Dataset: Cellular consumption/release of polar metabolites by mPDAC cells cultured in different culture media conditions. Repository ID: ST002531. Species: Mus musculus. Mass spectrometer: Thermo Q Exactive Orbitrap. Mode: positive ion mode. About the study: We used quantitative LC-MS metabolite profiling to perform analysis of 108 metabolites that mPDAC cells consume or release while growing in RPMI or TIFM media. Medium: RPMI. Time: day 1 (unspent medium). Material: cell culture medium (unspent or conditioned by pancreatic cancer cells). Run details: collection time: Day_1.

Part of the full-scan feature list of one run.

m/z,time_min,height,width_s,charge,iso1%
136.107,7.88,2.5e5,6,-,-
226.149,7.88,2.4e5,19,-,-
198.113,7.88,1.5e5,20,-,-
139.018,7.88,1.3e5,29,-,-
523.470,7.88,1.0e5,12,-,-
212.140,7.90,6.0e5,121,-,-
257.125,7.90,1.7e5,10,-,-
184.109,7.90,1.1e5,7,-,-
201.087,7.92,1.6e5,34,-,-
322.911,7.92,1.4e5,40,-,-
120.102,7.94,6.1e5,33,-,-
400.888,7.94,2.3e5,49,-,-
165.105,7.94,1.7e5,7,-,-
115.123,7.94,1.6e5,7,-,-
85.187,7.94,1.1e5,10,-,-
312.403,7.94,1.0e5,12,-,-
215.100,7.96,3.6e5,11,-,-
142.134,7.96,3.1e5,43,-,-
194.048,7.96,3.0e5,14,-,-
92.482,7.96,1.6e5,20,-,-
168.777,7.96,1.6e5,8,-,-
158.610,7.96,1.3e5,11,-,-
117.078,7.98,5.3e5,12,-,-
99.056,7.98,3.9e5,215,-,-
136.107,7.98,2.8e5,12,-,-
523.458,7.98,2.3e5,15,-,-
424.000,7.98,2.1e5,24,-,-
221.040,7.98,2.1e5,18,-,-
188.486,7.98,2.1e5,8,-,-
244.191,7.98,1.7e5,20,-,-
865.329,7.98,1.6e5,24,-,-
271.419,7.98,1.5e5,10,-,-
121.074,8.00,5.7e5,8,-,-
121.098,8.00,5.3e5,9,-,-
553.925,8.00,3.4e5,7,-,-
121.107,8.00,2.8e5,8,-,-
121.053,8.00,2.5e5,14,-,-
159.623,8.00,2.4e5,14,-,-
294.446,8.00,2.3e5,18,-,-
205.904,8.00,2.1e5,11,-,-
